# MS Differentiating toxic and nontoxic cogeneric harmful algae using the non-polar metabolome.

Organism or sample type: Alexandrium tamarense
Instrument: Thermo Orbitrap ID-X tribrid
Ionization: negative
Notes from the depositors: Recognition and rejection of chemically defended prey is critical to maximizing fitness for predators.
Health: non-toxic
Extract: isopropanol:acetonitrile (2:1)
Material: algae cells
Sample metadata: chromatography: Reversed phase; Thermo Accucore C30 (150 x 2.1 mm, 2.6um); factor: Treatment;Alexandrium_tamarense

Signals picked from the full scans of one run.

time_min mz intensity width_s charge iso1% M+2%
6.20 1143.572 1.7e5 7 1 81 -
6.20 1112.500 1.4e5 6 - - -
6.20 1108.588 1.3e5 7 1 67 -
6.20 1259.749 1.3e5 8 - - -
6.20 1020.788 1.3e5 5 1 85 -
6.20 1003.465 1.1e5 3 - - -
6.21 1396.765 4.4e5 4 1 98 47
6.21 173.435 2.5e5 8 - - -
6.21 1085.536 1.9e5 4 - - -
6.21 1161.562 1.7e5 4 1 77 -
6.21 1122.701 1.0e5 4 - - -
6.22 1002.546 5.3e5 6 1 50 42
6.22 1148.549 2.8e5 7 - - -
6.22 1260.752 1.8e5 6 - - -
6.22 1266.674 1.7e5 4 - - -
6.22 1953.148 1.7e5 5 1 162 -
6.22 1066.578 1.4e5 6 1 58 -
6.22 1265.673 1.3e5 7 - - -
6.22 351.008 9.2e4 4 - - -
6.22 318.982 9.2e4 33 - - -
6.23 1082.561 5.0e5 7 - - -
6.23 1097.731 3.0e5 6 1 57 32
6.23 1028.561 2.6e5 7 1 93 -
6.23 1123.554 2.4e5 6 1 99 -
6.23 927.550 2.1e5 5 1 59 -
6.23 1111.497 1.9e5 6 - - -
6.23 937.523 1.8e5 4 - - -
6.23 1207.584 1.5e5 6 - - -
6.23 1418.749 1.3e5 6 1 81 -
6.23 715.039 9.7e4 10 - - -
6.23 1193.568 9.1e4 6 - - -
6.24 1848.080 2.5e5 3 1 154 -
6.24 933.683 2.4e5 7 1 53 -
6.24 1111.564 1.3e5 8 - - -
6.24 1902.090 1.1e5 3 1 142 -
6.24 1099.551 1.0e5 6 1 87 -
6.25 1266.793 4.0e5 4 1 82 34
6.25 677.545 1.3e5 5 - - -
6.25 236.996 1.1e5 12 - - -
6.25 254.987 9.3e4 13 - - -
6.26 1047.682 4.2e5 4 1 62 -
6.26 1321.329 2.4e5 4 1 131 -
6.26 949.495 1.9e5 3 1 61 -
6.26 695.547 1.6e5 4 - - -
6.26 435.007 1.0e5 8 - - -
6.26 273.017 9.7e4 24 - - -
6.27 996.677 2.5e5 4 1 64 -
6.28 692.340 1.3e5 4 - - -
6.28 320.998 9.1e4 38 - - -
6.28 652.600 9.0e4 3 - - -
6.29 991.492 5.4e5 2 1 45 16
6.29 1954.063 1.9e5 5 1 154 -
6.29 305.023 9.0e4 34 - - -
6.32 1929.983 4.2e5 4 1 154 -
6.32 1945.979 3.1e5 3 1 146 -
6.32 1117.463 2.5e5 4 1 70 45
6.32 977.462 2.4e5 3 1 86 69
6.32 1962.972 1.2e5 2 1 99 95
6.32 1093.455 8.8e4 5 1 67 -
6.33 827.514 1.3e5 4 1 61 -
6.33 1025.467 1.1e5 5 1 62 61
6.34 757.543 2.7e5 5 1 63 -
6.34 825.531 1.8e5 6 1 64 -
6.34 401.005 9.1e4 11 - - -
6.35 1123.714 5.0e5 4 1 71 26
6.35 351.008 9.5e4 7 - - -
6.36 1381.863 1.7e5 4 1 76 42
6.37 1481.895 1.6e5 4 1 74 56
6.38 1215.734 1.3e5 4 1 72 -
6.39 1348.765 1.5e5 5 1 77 -
6.40 1031.439 2.8e5 7 1 76 90
6.40 1071.715 1.8e5 6 1 50 -
6.40 1108.588 1.2e5 3 1 76 -
6.40 1161.562 1.1e5 4 1 60 -
6.40 1143.571 1.0e5 3 1 101 -
6.40 1370.747 8.9e4 4 - - -
6.41 1028.561 3.8e5 3 1 80 31
6.41 173.435 2.4e5 7 - - -
6.41 1147.547 2.2e5 6 1 78 -
6.41 1123.554 1.7e5 3 1 57 -
6.41 1259.749 1.3e5 5 1 88 61
6.41 1066.577 1.2e5 3 1 76 -
6.41 1085.536 1.2e5 4 - - -
6.41 1029.608 1.1e5 8 - - -
6.41 1207.584 1.1e5 3 - - -
6.41 351.008 1.1e5 3 - - -
6.42 1413.902 1.1e5 5 - - -
6.42 1114.815 1.1e5 6 1 74 -
6.42 815.626 9.7e4 3 - - -
6.42 1099.552 8.8e4 3 - - -
6.43 1316.809 3.0e5 4 1 95 41
6.43 1025.586 2.1e5 7 1 80 -
6.44 1141.685 1.3e5 4 - - -
6.44 771.490 1.2e5 2 - - -
6.44 368.999 1.0e5 12 - - -
6.44 449.023 9.9e4 34 - - -
6.45 1361.963 3.1e5 4 1 117 59
6.45 724.503 3.0e5 4 - - -
6.45 1580.083 1.7e5 2 1 98 -
6.45 231.932 1.1e5 6 - - -
6.45 1055.561 9.8e4 4 1 95 -
6.45 1375.834 9.4e4 2 - - -
6.45 1414.904 9.1e4 4 - - -
6.46 1307.847 4.8e5 4 1 78 31
6.46 1407.879 4.3e5 4 1 80 55
6.46 1210.006 4.2e5 3 1 63 -
6.46 719.532 3.4e5 4 1 46 -
6.46 833.651 1.6e5 5 1 48 -
6.46 479.091 1.1e5 28 - - -
6.46 1174.621 1.1e5 4 1 101 -
6.46 1149.543 1.0e5 4 - - -
6.46 1151.539 1.0e5 2 1 96 -
6.46 565.011 9.6e4 22 - - -
6.47 1001.506 4.0e5 4 1 69 32
6.47 1236.021 3.5e5 3 1 81 31
6.47 927.469 2.8e5 3 1 71 34
6.47 975.682 1.8e5 3 1 55 -
6.47 1169.919 1.5e5 4 1 96 -
6.47 930.469 1.3e5 3 - - -
6.47 673.526 1.3e5 4 - - -
6.47 1115.703 1.3e5 3 1 76 -
6.48 719.583 2.5e5 3 1 40 -
6.48 1242.794 1.6e5 4 1 42 -
6.48 925.693 1.3e5 8 1 61 -
6.48 1028.605 1.2e5 4 - - -
6.48 750.519 1.1e5 3 - - -
6.49 751.515 5.4e5 3 1 41 -
6.49 293.176 4.6e5 12 1 21 -
6.49 667.509 4.4e5 3 1 34 -
6.49 543.504 3.5e5 3 1 32 32
6.49 248.961 2.8e5 4 - - -
6.49 876.626 2.4e5 3 1 68 -
6.49 710.594 1.4e5 4 1 62 -
6.49 1262.037 1.3e5 2 1 102 -
6.49 743.677 1.3e5 3 - - -
6.49 433.012 1.2e5 50 - - -
6.49 755.539 1.1e5 2 - - -
6.49 949.678 1.1e5 13 - - -
6.49 593.082 1.0e5 20 - - -
6.49 983.540 9.7e4 4 1 87 -
6.49 1381.862 9.0e4 3 - - -
6.50 809.575 3.0e5 4 1 67 -
6.50 639.520 1.8e5 3 - - -
6.50 977.640 1.0e5 3 - - -
6.50 570.521 9.7e4 4 - - -
6.50 609.557 9.4e4 7 - - -
6.50 713.557 8.8e4 3 - - -
6.50 621.518 4.0e5 4 1 35 -
6.50 345.104 2.7e5 13 1 16 -
6.50 875.677 2.3e5 5 1 66 -
6.50 765.568 1.7e5 3 1 51 -
6.50 775.646 1.6e5 4 1 62 -
6.50 1039.602 1.4e5 4 1 84 -
6.50 1088.081 1.4e5 3 - - -
6.51 877.608 3.6e5 4 1 58 14
6.51 1152.717 1.5e5 4 1 65 -
6.51 596.562 1.4e5 3 - - -
6.51 356.998 1.3e5 7 - - -
6.51 387.026 1.2e5 15 - - -
6.51 723.578 1.0e5 6 - - -
6.51 950.681 9.3e4 5 - - -
6.52 299.099 5.4e5 13 1 12 -
6.52 1006.713 2.2e5 4 1 72 -
6.52 715.573 1.7e5 3 1 29 -
6.52 226.995 1.0e5 9 - - -
6.53 1331.847 2.2e5 3 1 91 34
6.53 250.995 1.4e5 14 - - -
6.53 241.011 1.2e5 17 - - -
6.53 1282.835 9.9e4 3 - - -
6.53 467.014 9.3e4 13 - - -
6.54 961.638 2.0e5 3 1 76 -
6.54 907.602 1.1e5 4 1 73 -
6.54 319.002 9.0e4 4 - - -
6.55 719.532 2.3e5 3 - - -
6.55 323.013 1.5e5 13 - - -
6.55 926.697 1.3e5 2 - - -
6.55 337.029 1.1e5 11 - - -
6.56 1336.766 4.7e5 4 1 87 38
6.56 876.380 2.4e5 4 1 46 -
6.56 437.023 1.5e5 26 - - -
6.56 1020.607 1.3e5 6 1 65 -
6.56 942.705 9.9e4 4 - - -
6.56 605.562 9.3e4 3 - - -
6.57 1165.719 4.3e5 4 1 68 36
6.57 1268.809 1.7e5 4 1 95 33
6.57 341.145 1.6e5 14 - - -
6.57 1049.697 1.4e5 6 1 70 -
6.57 1358.748 1.4e5 4 1 72 -
6.57 401.005 1.1e5 16 - - -
6.57 757.693 1.0e5 3 - - -
6.58 961.714 1.1e5 2 - - -
6.58 1131.821 9.0e4 2 1 82 -
6.58 1075.744 8.8e4 3 1 66 -
6.59 463.003 8.8e4 22 - - -
6.60 467.448 1.0e5 19 - - -
6.61 1071.715 4.6e5 4 1 76 -
6.61 351.008 9.7e4 17 - - -
6.61 726.625 9.3e4 4 - - -
6.62 1025.587 2.7e5 4 1 78 26
6.62 955.581 2.3e5 4 1 72 -
